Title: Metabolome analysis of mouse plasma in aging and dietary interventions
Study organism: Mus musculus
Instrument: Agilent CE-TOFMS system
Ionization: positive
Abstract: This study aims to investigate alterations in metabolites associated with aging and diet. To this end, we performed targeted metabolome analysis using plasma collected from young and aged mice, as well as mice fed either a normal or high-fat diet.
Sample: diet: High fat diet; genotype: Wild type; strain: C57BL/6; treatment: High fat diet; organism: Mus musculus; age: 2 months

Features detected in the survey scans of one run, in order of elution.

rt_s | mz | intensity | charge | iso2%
1980 | 65.996 | 8.9e3 | - | -
1980 | 67.204 | 3.2e3 | - | -
1980 | 68.076 | 2.7e3 | - | -
1981 | 153.035 | 6.2e3 | - | -
1981 | 165.063 | 3.8e3 | - | -
1982 | 135.023 | 2.7e3 | - | -
1982 | 83.149 | 2.9e3 | - | -
1983 | 116.996 | 5.8e3 | - | -
1983 | 162.995 | 4.1e3 | - | -
1984 | 134.997 | 5.7e3 | - | -
1984 | 107.069 | 3.8e3 | - | -
1985 | 67.224 | 2.9e3 | - | -
1986 | 67.138 | 4.4e3 | - | -
1986 | 66.662 | 4.4e3 | - | -
1986 | 68.021 | 4.2e3 | - | -
1987 | 66.024 | 9.0e3 | - | -
1987 | 66.230 | 8.2e3 | - | -
1988 | 66.639 | 4.6e3 | - | -
1988 | 66.879 | 3.5e3 | - | -
1988 | 87.077 | 2.6e3 | - | -
1988 | 182.033 | 3.1e3 | - | -
1989 | 83.149 | 2.8e3 | - | -
1990 | 66.728 | 4.0e3 | - | -
1990 | 165.063 | 3.9e3 | - | -
1990 | 116.991 | 6.6e3 | - | -
1990 | 135.002 | 6.3e3 | - | -
1990 | 165.058 | 4.1e3 | - | -
1992 | 66.775 | 3.9e3 | - | -
1992 | 64.980 | 2.7e3 | - | -
1994 | 66.931 | 3.5e3 | - | -
1994 | 66.540 | 4.9e3 | - | -
1994 | 67.200 | 2.9e3 | - | -
1996 | 66.028 | 8.7e3 | - | -
1996 | 107.069 | 4.4e3 | - | -
1997 | 66.422 | 6.0e3 | - | -
1998 | 67.351 | 2.7e3 | - | -
1998 | 66.983 | 3.2e3 | - | -
1999 | 66.005 | 8.7e3 | - | -
1999 | 68.017 | 3.8e3 | - | -
1999 | 87.080 | 3.0e3 | - | -
2000 | 66.578 | 4.8e3 | - | -
2002 | 135.001 | 4.9e3 | - | -
2002 | 107.073 | 3.9e3 | - | -
2004 | 66.371 | 6.4e3 | - | -
2004 | 68.023 | 3.7e3 | - | -
2004 | 67.021 | 3.2e3 | - | -
2005 | 134.997 | 5.0e3 | - | -
2005 | 116.986 | 4.6e3 | - | -
2006 | 67.276 | 2.6e3 | - | -
2006 | 165.059 | 3.9e3 | - | -
2008 | 83.149 | 2.9e3 | - | -
2008 | 385.291 | 2.7e3 | - | -
2009 | 66.230 | 8.1e3 | - | -
2010 | 87.079 | 2.6e3 | - | -
2012 | 65.972 | 9.5e3 | - | -
2014 | 425.213 | 6.8e3 | - | -
2014 | 66.737 | 4.0e3 | - | -
2016 | 67.030 | 3.4e3 | - | -
2018 | 66.254 | 7.8e3 | - | -
2018 | 66.945 | 3.2e3 | - | -
2018 | 151.089 | 4.2e3 | - | -
2019 | 66.230 | 8.4e3 | - | -
2020 | 66.281 | 7.7e3 | - | -
2022 | 385.291 | 2.8e3 | - | -
2022 | 84.959 | 2.6e3 | - | -
2023 | 165.063 | 3.9e3 | - | -
2024 | 67.238 | 2.7e3 | - | -
2024 | 297.239 | 2.7e3 | - | -
2026 | 87.080 | 2.7e3 | - | -
2027 | 51.106 | 2.6e3 | - | -
2028 | 68.022 | 3.8e3 | - | -
2029 | 107.073 | 3.7e3 | - | -
2029 | 66.988 | 3.1e3 | - | -
2030 | 66.832 | 3.6e3 | - | -
2030 | 165.005 | 2.5e3 | - | -
2031 | 68.998 | 5.8e3 | - | -
2033 | 165.063 | 4.4e3 | - | -
2033 | 84.962 | 3.4e3 | - | -
2033 | 385.298 | 2.6e3 | 1 | -
2034 | 135.002 | 7.5e3 | - | -
2034 | 162.991 | 5.0e3 | - | -
2034 | 165.059 | 4.3e3 | - | -
2034 | 68.019 | 4.2e3 | - | -
2034 | 151.095 | 3.7e3 | - | -
2035 | 66.432 | 5.6e3 | - | -
2036 | 153.035 | 6.0e3 | - | -
2036 | 107.069 | 3.8e3 | - | -
2037 | 65.865 | 1.1e4 | - | -
2037 | 66.469 | 5.5e3 | - | -
2037 | 51.105 | 2.5e3 | - | -
2038 | 64.020 | 3.7e3 | - | -
2039 | 68.076 | 2.9e3 | - | -
2039 | 117.010 | 2.5e3 | - | -
2040 | 107.073 | 3.3e3 | - | -
2042 | 162.995 | 4.0e3 | - | -
2042 | 66.206 | 9.5e3 | - | -
2042 | 134.997 | 4.3e3 | - | -
2042 | 66.936 | 3.2e3 | - | -
2043 | 425.213 | 7.0e3 | - | -
2043 | 66.804 | 3.7e3 | - | -
